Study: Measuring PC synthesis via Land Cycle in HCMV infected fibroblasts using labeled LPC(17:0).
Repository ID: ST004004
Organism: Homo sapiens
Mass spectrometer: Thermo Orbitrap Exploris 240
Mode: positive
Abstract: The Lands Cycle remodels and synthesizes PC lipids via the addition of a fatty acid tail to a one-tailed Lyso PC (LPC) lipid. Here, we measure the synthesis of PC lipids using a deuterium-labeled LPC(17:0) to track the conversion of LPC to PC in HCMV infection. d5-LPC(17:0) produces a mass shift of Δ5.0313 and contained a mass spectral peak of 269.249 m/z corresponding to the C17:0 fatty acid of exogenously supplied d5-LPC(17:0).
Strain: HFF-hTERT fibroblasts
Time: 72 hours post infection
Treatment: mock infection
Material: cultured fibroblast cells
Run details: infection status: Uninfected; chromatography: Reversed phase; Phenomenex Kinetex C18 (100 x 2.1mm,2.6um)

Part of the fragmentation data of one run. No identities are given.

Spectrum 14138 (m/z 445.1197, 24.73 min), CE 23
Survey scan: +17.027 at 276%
64.911;32%
74.062;36%
103.115;36%
122.847;34%
211.048;39%
359.028;100%

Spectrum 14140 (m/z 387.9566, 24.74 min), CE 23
54.983;85%
83.061;100%
193.128;100%
207.194;96%
364.710;98%

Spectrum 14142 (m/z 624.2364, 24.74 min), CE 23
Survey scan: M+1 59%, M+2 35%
195.047;73%
239.095;100%
328.737;93%
617.005;83%

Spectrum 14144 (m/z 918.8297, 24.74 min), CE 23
162.060;80%
271.820;76%
415.721;79%
563.873;93%
573.301;81%
607.729;100%

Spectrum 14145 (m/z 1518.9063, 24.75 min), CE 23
158.758;87%
192.293;100%
289.030;88%
349.684;94%

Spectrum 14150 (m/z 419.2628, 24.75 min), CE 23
63.908;100%
97.113;78%
160.097;89%
335.853;91%
392.905;80%

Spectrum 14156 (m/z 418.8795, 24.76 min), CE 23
54.948;87%
73.927;81%
117.153;83%
135.834;100%
153.176;72%
234.877;78%
250.106;84%
264.201;83%
292.276;90%
342.320;83%

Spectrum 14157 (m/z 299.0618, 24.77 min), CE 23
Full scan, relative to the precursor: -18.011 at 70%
54.941;65%
103.068;58%
299.062;100%

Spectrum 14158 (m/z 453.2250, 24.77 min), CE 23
67.923;35%
73.025;42%
117.009;37%
144.175;37%
453.226;100%

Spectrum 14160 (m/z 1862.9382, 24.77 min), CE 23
199.239;93%
235.431;83%
248.055;97%
1038.291;100%

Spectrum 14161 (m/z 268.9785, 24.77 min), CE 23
55.083;99%
70.600;86%
71.471;87%
83.786;88%
149.303;83%
155.338;89%
158.466;100%
164.328;86%
178.373;85%
181.109;96%
238.450;85%

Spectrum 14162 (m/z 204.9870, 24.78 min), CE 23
62.999;12%
88.978;19%
131.040;11%
151.935;13%
204.987;100%
